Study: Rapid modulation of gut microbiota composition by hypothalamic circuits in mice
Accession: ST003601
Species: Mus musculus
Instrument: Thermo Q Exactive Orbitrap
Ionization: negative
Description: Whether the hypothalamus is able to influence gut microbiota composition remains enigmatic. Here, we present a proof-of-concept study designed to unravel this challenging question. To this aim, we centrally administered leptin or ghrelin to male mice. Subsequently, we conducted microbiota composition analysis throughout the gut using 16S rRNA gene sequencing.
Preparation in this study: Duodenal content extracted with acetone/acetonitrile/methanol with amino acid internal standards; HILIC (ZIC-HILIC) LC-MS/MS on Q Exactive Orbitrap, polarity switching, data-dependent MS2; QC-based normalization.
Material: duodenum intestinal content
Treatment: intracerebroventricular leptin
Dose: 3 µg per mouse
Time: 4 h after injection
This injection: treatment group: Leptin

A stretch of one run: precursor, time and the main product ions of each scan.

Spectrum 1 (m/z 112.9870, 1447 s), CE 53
68.9958 / 999

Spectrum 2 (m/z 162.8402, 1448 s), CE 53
61.9884 / 196, 81.9598 / 45, 91.9761 / 45, 91.9933 / 64, 99.0319 / 60, 113.8545 / 49, 127.1165 / 51, 162.8406 / 999

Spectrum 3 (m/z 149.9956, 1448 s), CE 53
50.1233 / 740, 50.7018 / 704, 54.6774 / 717, 62.5858 / 816, 69.4162 / 850, 81.8053 / 985, 104.2820 / 999

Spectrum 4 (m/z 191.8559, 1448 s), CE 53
61.9883 / 999, 74.3435 / 48, 80.3871 / 49, 82.3321 / 53, 90.8014 / 54, 145.8637 / 489, 163.8741 / 273

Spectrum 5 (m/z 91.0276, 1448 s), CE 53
50.4386 / 892, 69.2288 / 999, 69.5982 / 802, 70.5836 / 839, 74.2587 / 977

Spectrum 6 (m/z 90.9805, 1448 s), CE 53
50.9975 / 839, 53.7741 / 759, 57.1369 / 867, 60.9539 / 912, 64.6007 / 828, 65.7410 / 978, 76.9827 / 927, 79.2638 / 906, 80.7681 / 999

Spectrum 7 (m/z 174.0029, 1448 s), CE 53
61.9883 / 999, 68.6708 / 88, 70.2532 / 79, 72.1262 / 78, 79.7807 / 85, 88.6223 / 89, 91.9908 / 124, 112.5797 / 90, 117.2777 / 92

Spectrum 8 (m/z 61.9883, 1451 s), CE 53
61.9884 / 999

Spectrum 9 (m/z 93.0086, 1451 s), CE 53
58.8897 / 481, 74.9647 / 435, 93.0106 / 999

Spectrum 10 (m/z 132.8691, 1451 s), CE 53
51.7035 / 98, 56.3365 / 103, 68.9958 / 739, 71.6826 / 129, 85.5556 / 134, 92.3946 / 120, 132.8694 / 999

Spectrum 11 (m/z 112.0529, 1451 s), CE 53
51.1234 / 147, 69.2607 / 163, 87.2504 / 159, 91.2029 / 165, 91.9920 / 308, 94.2408 / 163, 107.3509 / 192, 112.0528 / 999

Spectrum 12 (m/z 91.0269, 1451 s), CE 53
53.0721 / 725, 53.4678 / 863, 56.3009 / 775, 58.4707 / 858, 59.0859 / 999, 60.3773 / 779, 65.1609 / 772, 81.6049 / 906, 85.0183 / 976

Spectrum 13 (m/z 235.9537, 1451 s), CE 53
61.9882 / 999, 64.9738 / 80, 65.0388 / 67, 71.0992 / 79, 91.9917 / 160

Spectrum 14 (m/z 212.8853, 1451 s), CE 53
61.9883 / 688, 67.8548 / 126, 73.1690 / 130, 120.9001 / 999, 184.9028 / 132

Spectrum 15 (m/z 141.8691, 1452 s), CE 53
61.9088 / 656, 84.3435 / 940, 90.2422 / 730, 129.7745 / 753, 133.7655 / 999

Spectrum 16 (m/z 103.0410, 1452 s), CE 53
53.4788 / 714, 61.9885 / 920, 81.1280 / 839, 91.9924 / 999

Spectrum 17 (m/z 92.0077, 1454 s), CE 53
50.9149 / 742, 51.2848 / 999, 56.9738 / 884, 64.5274 / 818

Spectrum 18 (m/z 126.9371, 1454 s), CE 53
69.9636 / 67, 82.9465 / 999, 84.8969 / 66

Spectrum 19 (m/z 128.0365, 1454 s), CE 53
81.4603 / 180, 84.5213 / 135, 84.6439 / 146, 91.9906 / 344, 108.3640 / 150, 128.0368 / 999

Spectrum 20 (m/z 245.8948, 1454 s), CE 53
61.9883 / 999

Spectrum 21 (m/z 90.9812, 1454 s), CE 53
69.1990 / 926, 75.3648 / 999

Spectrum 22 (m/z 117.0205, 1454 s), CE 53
73.0296 / 999, 80.0805 / 204, 91.9914 / 443, 99.9267 / 303, 115.0163 / 216

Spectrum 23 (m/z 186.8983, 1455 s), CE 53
52.9052 / 65, 61.9884 / 999, 69.9095 / 63, 91.9926 / 105, 103.1411 / 78, 122.8956 / 553, 156.1370 / 92, 186.8991 / 78

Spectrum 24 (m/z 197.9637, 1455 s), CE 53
61.9883 / 999, 91.9901 / 107, 133.9619 / 75, 140.0998 / 76, 141.9154 / 73, 146.0362 / 69

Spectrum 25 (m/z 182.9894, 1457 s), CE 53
68.9958 / 999, 112.9868 / 232

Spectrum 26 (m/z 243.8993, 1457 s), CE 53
61.9883 / 999

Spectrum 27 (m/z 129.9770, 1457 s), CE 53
61.9883 / 999

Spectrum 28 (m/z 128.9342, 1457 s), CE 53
61.2117 / 124, 84.9436 / 999

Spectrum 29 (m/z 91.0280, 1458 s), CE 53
55.1642 / 904, 60.6913 / 856, 75.4715 / 999

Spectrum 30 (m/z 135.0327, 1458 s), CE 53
65.0145 / 479, 66.0099 / 191, 89.0252 / 519, 92.0262 / 999, 135.0328 / 579

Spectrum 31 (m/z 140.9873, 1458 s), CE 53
53.0898 / 999, 91.9889 / 898, 118.8231 / 983, 133.6472 / 857

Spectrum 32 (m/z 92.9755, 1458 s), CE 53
60.4651 / 852, 64.3310 / 999

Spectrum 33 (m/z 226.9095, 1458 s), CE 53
61.9883 / 999, 89.9268 / 490, 90.9344 / 435, 91.9913 / 385, 116.8643 / 179, 125.0114 / 189, 131.0076 / 228, 157.0147 / 181, 182.0850 / 225, 186.0450 / 230, 221.2704 / 194

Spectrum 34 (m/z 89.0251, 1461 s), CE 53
62.2654 / 14, 67.3696 / 16, 71.0139 / 25, 73.7259 / 15, 74.1997 / 16, 82.2733 / 16, 89.0251 / 999

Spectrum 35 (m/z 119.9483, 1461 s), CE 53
61.9883 / 999, 91.9921 / 55

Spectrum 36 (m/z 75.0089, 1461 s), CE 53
57.3784 / 70, 66.7740 / 61, 72.9935 / 84, 75.0090 / 999

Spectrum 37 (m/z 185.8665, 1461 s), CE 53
57.9757 / 151, 61.9884 / 999, 77.9234 / 87, 115.0545 / 92, 139.8740 / 565, 157.8844 / 374

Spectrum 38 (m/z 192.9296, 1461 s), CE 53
61.9886 / 597, 87.9311 / 383, 89.9267 / 481, 90.9346 / 999, 113.0282 / 426, 166.1703 / 378

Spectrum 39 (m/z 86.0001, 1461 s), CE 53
57.4859 / 229, 64.4989 / 255, 66.6556 / 267, 80.6950 / 268, 82.8062 / 319, 83.7369 / 295, 86.0006 / 999

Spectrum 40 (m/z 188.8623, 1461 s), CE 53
61.9884 / 999, 91.9882 / 175, 91.9932 / 124, 95.0664 / 116, 102.0162 / 128, 142.8691 / 244, 144.1387 / 130

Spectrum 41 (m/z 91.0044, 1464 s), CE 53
52.0366 / 763, 79.7979 / 999

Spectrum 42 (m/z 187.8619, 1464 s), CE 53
61.9884 / 999, 141.8694 / 665, 159.8800 / 451, 187.8623 / 68

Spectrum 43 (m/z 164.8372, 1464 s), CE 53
69.0284 / 114, 78.9595 / 239, 91.9903 / 301, 164.8372 / 999

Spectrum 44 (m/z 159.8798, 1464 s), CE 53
53.9975 / 105, 61.9883 / 999, 111.9216 / 137, 130.8981 / 134, 141.8695 / 896, 159.8800 / 478

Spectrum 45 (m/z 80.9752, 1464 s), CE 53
52.1544 / 816, 54.2034 / 776, 78.2101 / 999

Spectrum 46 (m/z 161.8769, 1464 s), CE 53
61.9885 / 266, 125.2490 / 251, 143.8667 / 999, 161.8772 / 449

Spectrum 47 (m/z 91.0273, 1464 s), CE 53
65.3227 / 863, 65.5142 / 999

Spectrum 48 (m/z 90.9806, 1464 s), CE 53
57.8520 / 903, 70.7839 / 999, 74.4213 / 842, 77.5653 / 913, 89.3840 / 931

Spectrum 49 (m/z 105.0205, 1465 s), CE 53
59.0138 / 999, 65.0325 / 133, 69.9038 / 121, 88.1071 / 124, 91.9900 / 213

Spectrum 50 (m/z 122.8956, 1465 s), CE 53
54.7299 / 722, 61.5185 / 888, 67.5921 / 765, 71.6096 / 839, 95.8689 / 925, 99.3237 / 776, 111.6717 / 999

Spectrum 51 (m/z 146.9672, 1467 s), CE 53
61.9884 / 999

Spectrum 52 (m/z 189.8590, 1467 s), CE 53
61.9883 / 999, 143.8665 / 621, 161.8771 / 436, 189.8590 / 55

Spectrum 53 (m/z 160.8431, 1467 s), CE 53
74.3902 / 30, 76.2544 / 30, 82.3955 / 34, 91.9917 / 42, 111.7178 / 33, 128.0797 / 35, 160.8433 / 999

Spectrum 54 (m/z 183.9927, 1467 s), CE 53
57.9757 / 143, 61.9885 / 59, 68.9959 / 999, 69.9993 / 430, 113.9903 / 171, 152.8696 / 56, 177.8902 / 62

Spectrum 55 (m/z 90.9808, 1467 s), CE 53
55.6525 / 685, 60.8919 / 735, 67.0606 / 707, 67.4579 / 765, 68.0624 / 999, 72.6116 / 792, 78.4514 / 808

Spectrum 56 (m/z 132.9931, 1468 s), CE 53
68.9958 / 999, 91.9904 / 332, 115.0057 / 214

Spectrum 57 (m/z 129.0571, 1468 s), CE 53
50.3146 / 153, 50.4226 / 149, 51.5940 / 133, 53.2009 / 137, 53.7008 / 139, 56.6824 / 146, 58.1238 / 159, 63.2609 / 198, 71.8579 / 155, 78.7269 / 172, 84.9436 / 999, 106.2140 / 201

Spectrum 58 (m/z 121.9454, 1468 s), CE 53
61.9883 / 999, 91.9921 / 129, 101.9604 / 101

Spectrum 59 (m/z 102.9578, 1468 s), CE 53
55.2043 / 695, 55.6462 / 641, 65.2043 / 664, 75.8158 / 595, 86.4132 / 698, 91.9891 / 999, 91.9938 / 783

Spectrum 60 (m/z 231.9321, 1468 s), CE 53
50.0277 / 87, 61.9883 / 999, 91.9926 / 177, 99.9272 / 118, 111.9809 / 116

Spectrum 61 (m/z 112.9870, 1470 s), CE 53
68.9958 / 999, 112.9870 / 44

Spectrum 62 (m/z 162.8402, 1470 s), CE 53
50.9512 / 42, 59.9289 / 43, 61.9883 / 248, 91.9902 / 87, 162.8404 / 999

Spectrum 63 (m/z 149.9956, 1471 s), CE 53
50.3079 / 425, 58.5059 / 567, 58.5090 / 461, 78.7131 / 473, 91.9891 / 999, 91.9941 / 779, 96.5664 / 554, 101.5240 / 621, 125.3105 / 549, 140.5106 / 529, 149.9968 / 928
